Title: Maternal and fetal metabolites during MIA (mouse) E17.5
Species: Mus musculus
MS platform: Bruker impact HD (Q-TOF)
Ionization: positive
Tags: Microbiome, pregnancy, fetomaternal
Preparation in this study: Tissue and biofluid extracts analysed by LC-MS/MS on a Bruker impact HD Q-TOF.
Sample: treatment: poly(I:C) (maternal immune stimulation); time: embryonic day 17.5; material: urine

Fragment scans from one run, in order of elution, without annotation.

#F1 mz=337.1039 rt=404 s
(80.9486,0.12) (99.1133,0.09) (105.0729,0.11) (123.0815,0.08) (214.9180,0.13) (232.9138,0.08) (235.1701,0.10) (255.0604,0.14) (277.1394,0.12) (282.9423,0.09) (288.9267,0.08) (319.0598,0.09) (335.2300,0.22) (337.1078,1.00)

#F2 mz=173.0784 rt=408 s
(81.0694,0.14) (89.9385,0.12) (118.9989,0.07) (128.1094,0.12) (131.9980,0.09) (132.9035,0.08) (148.9709,0.12) (149.0179,0.10) (149.9426,0.12) (150.0133,1.00) (151.0198,0.10) (173.0787,1.00)

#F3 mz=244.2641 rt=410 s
(149.0932,0.10) (180.9778,0.08) (202.9965,0.10) (204.1010,0.09) (217.1392,0.12) (244.2605,1.00)

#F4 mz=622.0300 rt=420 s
(227.9159,0.08) (248.8713,0.08) (333.9405,0.09) (354.8446,0.11) (359.2406,0.09) (363.9764,0.09) (440.8793,0.09) (455.9809,0.13) (462.8671,0.09) (475.9950,0.11) (511.2255,0.08) (540.0048,0.08) (593.9070,0.08) (622.0292,1.00)

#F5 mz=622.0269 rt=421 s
(212.9165,0.08) (376.8888,0.10) (468.8388,0.08) (468.9767,0.07) (496.8930,0.10) (524.8594,0.09) (540.0207,0.09) (544.9655,0.08) (558.0225,0.08) (559.0275,0.10) (565.9362,0.07) (572.9437,0.08) (620.4487,0.08) (622.0267,1.00)

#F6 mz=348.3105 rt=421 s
(104.0644,0.04) (145.0946,0.05) (163.1513,0.05) (166.1101,0.08) (242.2448,0.04) (256.2666,0.22) (280.8960,0.05) (287.1778,0.04) (288.9278,0.05) (300.3046,0.07) (300.9738,0.05) (307.9777,0.08) (332.0367,0.05) (348.3124,1.00)

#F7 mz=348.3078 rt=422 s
(132.1005,0.28) (132.9758,0.11) (158.9641,0.12) (209.8825,0.09) (244.1763,0.09) (256.2023,0.14) (256.2644,0.31) (257.2824,0.10) (265.0649,0.09) (300.2959,0.33) (308.8876,0.16) (317.9378,0.09) (326.9611,0.13) (348.3077,1.00)

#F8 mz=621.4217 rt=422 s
(225.0354,0.06) (298.8737,0.07) (300.1255,0.07) (311.9510,0.06) (346.7735,0.06) (351.9626,0.06) (359.9008,0.06) (395.9765,0.06) (400.8746,0.07) (404.8940,0.08) (437.7363,0.06) (558.8475,0.12) (607.7005,0.06) (621.4174,1.00)

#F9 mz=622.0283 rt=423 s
(334.9368,0.07) (379.9061,0.08) (381.0004,0.06) (390.9130,0.06) (394.9480,0.06) (415.9697,0.06) (444.8447,0.07) (477.9896,0.11) (510.8743,0.13) (521.6724,0.12) (527.1927,0.06) (541.0147,0.06) (551.2011,0.07) (622.0255,1.00)

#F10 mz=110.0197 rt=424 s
(86.0054,0.98) (87.0032,0.33) (88.0036,0.43) (90.9478,0.42) (96.0107,0.90) (97.0083,0.46) (98.0142,0.75) (99.0146,1.00) (100.0092,0.36) (105.0100,0.39) (106.0141,0.49) (107.9675,0.21)

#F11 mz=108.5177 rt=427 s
(86.9535,1.00) (96.0105,0.66) (97.9484,0.57) (98.0126,0.71) (99.0151,0.89)

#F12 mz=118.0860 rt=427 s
(107.0294,0.10) (118.0872,1.00)
